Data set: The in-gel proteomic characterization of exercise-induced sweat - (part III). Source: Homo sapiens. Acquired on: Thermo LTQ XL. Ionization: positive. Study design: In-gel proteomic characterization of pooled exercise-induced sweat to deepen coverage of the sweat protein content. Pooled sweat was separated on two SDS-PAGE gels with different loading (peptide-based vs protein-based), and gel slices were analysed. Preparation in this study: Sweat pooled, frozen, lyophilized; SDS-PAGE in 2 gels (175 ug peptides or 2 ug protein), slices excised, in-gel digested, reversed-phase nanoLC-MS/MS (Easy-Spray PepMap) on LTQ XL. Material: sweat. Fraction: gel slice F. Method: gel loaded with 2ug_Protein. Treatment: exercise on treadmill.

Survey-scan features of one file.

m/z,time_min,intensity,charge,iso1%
564.287,22.73,4.0e6,2,60
1127.567,22.73,2.4e6,1,57
771.398,22.73,2.1e6,1,34
514.297,22.73,1.5e6,1,21
643.339,22.73,1.0e6,1,26
870.466,22.73,7.3e5,1,39
754.371,22.73,3.6e5,1,34
357.176,22.73,3.5e5,-,-
1056.530,22.73,2.1e5,1,48
614.276,22.73,1.9e5,-,-
485.234,22.73,1.7e5,-,-
497.271,22.73,1.7e5,-,-
999.509,22.73,1.3e5,1,55
575.278,22.73,1.2e5,2,73
1071.487,22.73,1.2e5,2,89
1149.549,22.73,1.1e5,-,-
435.736,22.73,1.1e5,2,47
1151.522,22.73,1.0e5,1,44
555.281,22.73,9.2e4,-,-
774.312,22.73,8.9e4,2,61
576.265,22.73,8.8e4,-,-
900.429,22.73,8.6e4,2,74
528.768,22.73,8.2e4,-,-
1013.436,22.82,1.7e6,2,98
582.254,22.82,9.4e5,2,57
675.959,22.82,2.6e5,1,27
1024.427,22.82,2.4e5,2,65
676.627,22.82,1.5e5,-,-
660.969,22.82,1.3e5,3,82
1165.512,22.82,1.1e5,1,39
1018.008,22.82,1.0e5,2,110
1032.409,22.82,9.5e4,2,127
421.058,23.07,1.4e6,1,13
572.997,23.07,9.6e4,1,12
916.468,23.19,1.0e5,2,66
445.035,23.32,3.2e5,-,-
444.043,23.32,2.3e5,-,-
863.091,23.32,1.7e5,1,32
474.977,23.32,1.3e5,-,-
1110.516,23.32,1.1e5,1,53
